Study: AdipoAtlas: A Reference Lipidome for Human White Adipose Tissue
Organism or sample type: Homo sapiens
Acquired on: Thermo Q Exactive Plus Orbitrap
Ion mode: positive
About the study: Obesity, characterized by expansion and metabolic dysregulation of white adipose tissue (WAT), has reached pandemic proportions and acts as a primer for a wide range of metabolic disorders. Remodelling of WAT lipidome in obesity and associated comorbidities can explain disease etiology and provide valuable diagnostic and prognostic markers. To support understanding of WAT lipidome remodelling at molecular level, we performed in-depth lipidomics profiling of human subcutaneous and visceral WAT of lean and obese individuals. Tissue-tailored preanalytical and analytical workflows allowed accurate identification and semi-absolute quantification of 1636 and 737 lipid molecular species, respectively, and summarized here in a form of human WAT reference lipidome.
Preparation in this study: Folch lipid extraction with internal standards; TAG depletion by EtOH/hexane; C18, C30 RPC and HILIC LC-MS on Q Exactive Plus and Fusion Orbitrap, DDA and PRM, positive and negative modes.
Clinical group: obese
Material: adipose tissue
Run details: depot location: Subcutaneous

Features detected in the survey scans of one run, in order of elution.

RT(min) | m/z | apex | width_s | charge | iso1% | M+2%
6.60 | 523.359 | 1.3e6 | 14 | 1 | 17 | -
6.60 | 726.499 | 9.8e5 | 10 | 1 | 39 | -
6.60 | 619.368 | 8.6e5 | 12 | - | - | -
6.60 | 818.583 | 7.6e5 | 10 | - | - | -
6.60 | 544.337 | 5.3e5 | 12 | 1 | 35 | -
6.62 | 531.274 | 1.7e6 | 9 | 1 | 38 | 8
6.62 | 367.245 | 9.4e5 | 12 | - | - | -
6.63 | 118.065 | 2.1e6 | 5 | - | - | -
6.63 | 548.301 | 1.1e6 | 12 | 1 | 39 | 9
6.63 | 214.084 | 9.6e5 | 9 | - | - | -
6.63 | 522.355 | 4.1e6 | 15 | - | - | -
6.65 | 418.308 | 9.1e5 | 10 | - | - | -
6.66 | 682.473 | 8.7e5 | 10 | 1 | 36 | -
6.68 | 118.065 | 2.2e6 | 3 | - | - | -
6.69 | 349.237 | 3.0e6 | 9 | 1 | 25 | -
6.69 | 774.557 | 1.3e6 | 9 | 1 | 49 | -
6.69 | 374.303 | 5.5e5 | 10 | 1 | 27 | -
6.70 | 366.264 | 1.5e6 | 10 | 1 | 25 | -
6.70 | 352.321 | 1.3e6 | 10 | 1 | 30 | -
6.70 | 371.219 | 8.9e5 | 10 | 1 | 29 | -
6.70 | 394.295 | 6.7e5 | 9 | 1 | 26 | -
6.70 | 638.447 | 5.0e5 | 11 | 1 | 55 | -
6.71 | 287.237 | 2.2e6 | 10 | - | - | -
6.72 | 730.530 | 1.4e6 | 9 | 1 | 40 | 12
6.73 | 214.084 | 1.1e6 | 11 | - | - | -
6.75 | 280.263 | 3.4e6 | 9 | 1 | 20 | 2
6.75 | 324.290 | 1.8e6 | 9 | 1 | 22 | -
6.75 | 364.282 | 1.8e6 | 10 | 1 | 23 | -
6.76 | 100.076 | 5.4e6 | 4 | - | - | -
6.76 | 686.504 | 1.5e6 | 9 | 1 | 36 | -
6.79 | 568.405 | 5.3e5 | 9 | 1 | 30 | -
6.81 | 214.084 | 1.0e6 | 12 | - | - | -
6.81 | 351.250 | 8.2e5 | 10 | 1 | 21 | -
6.82 | 146.980 | 4.3e6 | 19 | - | - | -
6.84 | 642.478 | 1.8e6 | 9 | - | - | -
6.87 | 643.482 | 6.9e5 | 9 | - | - | -
6.89 | 177.055 | 1.1e6 | 65 | - | - | -
6.89 | 480.353 | 9.6e5 | 9 | 1 | 27 | -
6.90 | 598.452 | 1.9e6 | 10 | 1 | 34 | 8
6.91 | 436.327 | 7.8e5 | 10 | - | - | -
6.93 | 100.076 | 5.7e6 | 8 | - | - | -
6.94 | 171.138 | 2.9e6 | 9 | 1 | 12 | -
6.94 | 403.305 | 1.1e6 | 9 | 1 | 25 | -
6.96 | 125.986 | 1.4e6 | 199 | - | - | -
6.97 | 214.084 | 1.1e6 | 8 | - | - | -
6.98 | 554.426 | 2.6e6 | 9 | 1 | 30 | 6
7.02 | 510.400 | 3.4e6 | 9 | 1 | 26 | 5
7.03 | 328.321 | 6.4e5 | 12 | 1 | 26 | -
7.08 | 480.345 | 3.9e6 | 18 | - | - | -
7.08 | 285.221 | 5.8e5 | 10 | 1 | 28 | -
7.09 | 350.303 | 6.5e5 | 12 | - | - | -
7.10 | 214.084 | 9.0e5 | 11 | - | - | -
7.11 | 481.348 | 1.1e6 | 17 | - | - | -
7.11 | 563.379 | 5.2e5 | 21 | - | - | -
7.12 | 466.374 | 4.6e6 | 9 | 1 | 25 | 4
7.12 | 380.277 | 7.4e5 | 10 | 1 | 22 | -
7.12 | 340.285 | 6.8e5 | 10 | 1 | 22 | -
7.15 | 405.321 | 8.2e5 | 9 | 1 | 26 | -
7.15 | 563.044 | 6.6e5 | 16 | 1 | 20 | -
7.15 | 441.413 | 6.4e5 | 10 | - | - | -
7.18 | 422.347 | 5.1e6 | 9 | 1 | 22 | 3
7.19 | 440.410 | 2.1e6 | 10 | - | - | -
7.19 | 548.369 | 6.2e5 | 19 | 1 | 23 | -
7.23 | 401.341 | 5.7e5 | 9 | 1 | 37 | -
7.24 | 214.095 | 1.0e6 | 32 | - | - | -
7.24 | 769.510 | 6.8e5 | 20 | 2 | 71 | -
7.26 | 378.321 | 5.1e6 | 9 | 1 | 21 | 2
7.27 | 255.232 | 1.6e6 | 14 | - | - | -
7.27 | 361.295 | 1.6e6 | 9 | 1 | 21 | -
7.27 | 747.497 | 6.7e5 | 22 | - | - | -
7.31 | 725.484 | 7.8e5 | 22 | 2 | 70 | -
7.31 | 747.999 | 5.7e5 | 21 | 2 | 47 | -
7.32 | 177.055 | 1.1e6 | 32 | - | - | -
7.32 | 427.357 | 7.6e5 | 9 | 1 | 31 | -
7.32 | 485.360 | 7.3e5 | 10 | 1 | 36 | 8
7.33 | 317.269 | 2.5e6 | 9 | - | - | -
7.33 | 377.266 | 2.1e6 | 9 | 1 | 24 | -
7.34 | 334.295 | 1.5e6 | 9 | - | - | -
7.34 | 339.251 | 2.4e6 | 9 | 1 | 20 | -
7.34 | 270.279 | 1.3e6 | 10 | 1 | 24 | -
7.34 | 681.458 | 8.0e5 | 20 | - | - | -
7.34 | 703.471 | 7.3e5 | 22 | - | - | -
7.35 | 214.085 | 9.8e5 | 11 | - | - | -
7.35 | 223.096 | 5.7e5 | 55 | - | - | -
7.36 | 400.306 | 8.4e5 | 9 | 1 | 21 | -
7.37 | 482.360 | 8.9e5 | 19 | - | - | -
7.37 | 703.972 | 6.1e5 | 20 | 1 | 17 | -
7.37 | 659.946 | 5.1e5 | 21 | 2 | 51 | -
7.40 | 214.084 | 8.4e5 | 5 | - | - | -
7.40 | 466.425 | 5.7e5 | 11 | - | - | -
7.40 | 506.361 | 7.0e5 | 16 | - | - | -
7.42 | 674.462 | 3.3e6 | 9 | 1 | 44 | 10
7.42 | 702.493 | 5.4e5 | 9 | 1 | 43 | -
7.43 | 679.418 | 3.8e6 | 9 | 1 | 43 | 11
7.43 | 695.391 | 3.2e6 | 9 | 1 | 43 | 6
7.44 | 256.263 | 8.7e5 | 17 | 1 | 16 | -
7.44 | 659.445 | 6.5e5 | 21 | - | - | -
7.45 | 214.084 | 1.0e6 | 16 | - | - | -
7.46 | 681.959 | 5.4e5 | 20 | - | - | -
7.51 | 100.076 | 5.4e6 | 4 | - | - | -
7.53 | 159.011 | 7.7e5 | 89 | - | - | -
7.53 | 637.432 | 5.7e5 | 22 | 1 | 29 | -
7.54 | 289.274 | 7.0e5 | 11 | - | - | -
7.54 | 508.376 | 5.1e5 | 18 | 1 | 27 | -
7.55 | 322.272 | 1.0e6 | 12 | 1 | 22 | -
7.56 | 300.290 | 2.8e6 | 10 | 1 | 21 | 2
7.56 | 275.237 | 5.4e5 | 10 | 1 | 21 | -
7.58 | 141.000 | 3.7e6 | 99 | - | - | -
7.59 | 220.934 | 9.8e5 | 87 | - | - | -
7.59 | 164.921 | 6.7e5 | 280 | - | - | -
7.60 | 288.922 | 1.3e6 | 259 | - | - | -
7.62 | 269.226 | 1.4e6 | 10 | 1 | 24 | 5
7.63 | 216.923 | 5.3e5 | 74 | - | - | -
7.66 | 146.980 | 4.4e6 | 49 | - | - | -
7.68 | 214.084 | 1.1e6 | 10 | - | - | -
7.72 | 146.980 | 4.4e6 | 10 | - | - | -
7.72 | 121.966 | 7.5e5 | 74 | - | - | -
7.72 | 494.369 | 5.4e5 | 9 | - | - | -
7.79 | 102.092 | 3.0e6 | 85 | - | - | -
7.80 | 100.076 | 5.6e6 | 4 | - | - | -
7.82 | 172.115 | 1.2e6 | 6 | 1 | 9 | -
7.84 | 177.055 | 1.2e6 | 23 | - | - | -
7.84 | 439.133 | 7.2e5 | 8 | - | - | -
7.84 | 223.096 | 6.1e5 | 29 | - | - | -
7.85 | 214.084 | 1.1e6 | 11 | - | - | -
7.86 | 100.076 | 5.5e6 | 6 | - | - | -
7.86 | 121.966 | 6.7e5 | 20 | - | - | -
7.86 | 450.342 | 6.0e5 | 9 | 1 | 34 | -
7.90 | 141.000 | 3.8e6 | 21 | - | - | -
7.90 | 326.305 | 1.2e6 | 10 | 1 | 22 | -
7.90 | 376.318 | 5.5e5 | 19 | - | - | -
7.91 | 214.084 | 1.2e6 | 4 | - | - | -
7.91 | 100.076 | 5.7e6 | 3 | - | - | -
7.93 | 354.336 | 1.1e6 | 18 | - | - | -
7.93 | 382.293 | 6.1e5 | 10 | 1 | 30 | -
7.94 | 360.311 | 7.2e5 | 10 | - | - | -
7.97 | 146.980 | 4.4e6 | 8 | - | - | -
7.97 | 562.387 | 6.2e5 | 9 | 2 | 68 | -
8.03 | 361.166 | 6.3e5 | 9 | 1 | 15 | -
8.04 | 102.092 | 3.1e6 | 11 | - | - | -
8.04 | 716.473 | 2.2e6 | 8 | 1 | 47 | -
8.04 | 540.374 | 8.8e5 | 10 | 2 | 66 | -
8.04 | 406.316 | 6.4e5 | 9 | 1 | 22 | -
8.04 | 722.431 | 5.6e5 | 8 | 1 | 25 | -
8.06 | 103.956 | 1.4e6 | 93 | - | - | -
8.08 | 214.084 | 1.1e6 | 13 | - | - | -
8.09 | 721.428 | 1.3e6 | 9 | - | - | -
8.09 | 177.055 | 1.2e6 | 12 | - | - | -
8.09 | 518.361 | 1.1e6 | 10 | 2 | 70 | -
8.09 | 737.402 | 9.5e5 | 10 | 1 | 46 | -
8.09 | 223.096 | 5.9e5 | 6 | - | - | -
8.10 | 428.373 | 6.6e5 | 13 | - | - | -
8.10 | 430.389 | 5.6e5 | 10 | 1 | 28 | -
8.10 | 524.371 | 1.2e6 | 15 | - | - | -
8.12 | 118.065 | 2.2e6 | 89 | - | - | -
8.12 | 214.095 | 1.1e6 | 40 | 1 | 10 | -
8.13 | 100.076 | 5.5e6 | 5 | - | - | -
8.13 | 214.084 | 1.0e6 | 8 | - | - | -
8.16 | 199.189 | 1.6e6 | 184 | 1 | 7 | -
8.16 | 496.348 | 1.3e6 | 10 | 2 | 66 | -
8.16 | 401.382 | 8.5e5 | 10 | - | - | -
8.17 | 159.011 | 8.5e5 | 32 | - | - | -
8.18 | 400.378 | 3.1e6 | 10 | - | - | -
8.19 | 474.335 | 1.2e6 | 10 | 2 | 53 | -
8.19 | 355.303 | 1.2e6 | 10 | - | - | -
8.19 | 553.382 | 6.4e5 | 8 | 2 | 46 | -
8.20 | 504.441 | 4.0e6 | 9 | - | - | -
8.20 | 223.096 | 6.8e5 | 8 | - | - | -
8.22 | 118.065 | 2.2e6 | 6 | - | - | -
8.22 | 498.364 | 5.4e5 | 9 | 2 | 70 | -
8.22 | 362.290 | 5.3e5 | 9 | 1 | 30 | -
8.23 | 354.300 | 5.6e6 | 9 | - | - | -
8.23 | 505.444 | 1.3e6 | 10 | - | - | -
8.23 | 395.296 | 1.2e6 | 10 | 1 | 13 | -
8.23 | 410.266 | 8.3e5 | 9 | 1 | 23 | -
8.23 | 531.369 | 6.2e5 | 10 | 2 | 63 | -
8.25 | 103.956 | 1.5e6 | 6 | - | - | -
8.26 | 141.000 | 3.8e6 | 8 | - | - | -
8.26 | 452.322 | 9.0e5 | 9 | 2 | 48 | -
8.26 | 476.350 | 7.4e5 | 9 | 2 | 49 | -
8.26 | 417.199 | 5.4e5 | 10 | 1 | 35 | -
8.27 | 100.076 | 5.8e6 | 9 | - | - | -
8.27 | 349.211 | 1.0e6 | 9 | 1 | 30 | -
8.29 | 118.065 | 2.1e6 | 6 | - | - | -
8.30 | 102.092 | 3.2e6 | 15 | - | - | -
8.30 | 199.189 | 1.6e6 | 86 | - | - | -
8.30 | 509.356 | 7.6e5 | 9 | 2 | 64 | -
8.32 | 454.337 | 8.9e5 | 9 | 2 | 44 | -
8.36 | 583.415 | 9.7e5 | 10 | 1 | 47 | 9
8.36 | 452.394 | 7.4e5 | 10 | 1 | 29 | -
8.36 | 487.343 | 6.9e5 | 9 | 2 | 61 | -
8.37 | 141.000 | 3.4e6 | 8 | - | - | -
8.37 | 355.284 | 6.3e5 | 10 | - | - | -
8.38 | 432.324 | 5.2e5 | 8 | - | - | -
8.40 | 100.076 | 5.7e6 | 4 | - | - | -
8.40 | 164.921 | 8.0e5 | 85 | - | - | -
8.42 | 226.951 | 1.7e6 | 195 | 1 | 4 | -
8.42 | 214.084 | 1.1e6 | 9 | - | - | -
8.43 | 395.277 | 1.4e6 | 9 | 1 | 22 | -
8.43 | 288.922 | 1.3e6 | 23 | 1 | 5 | -
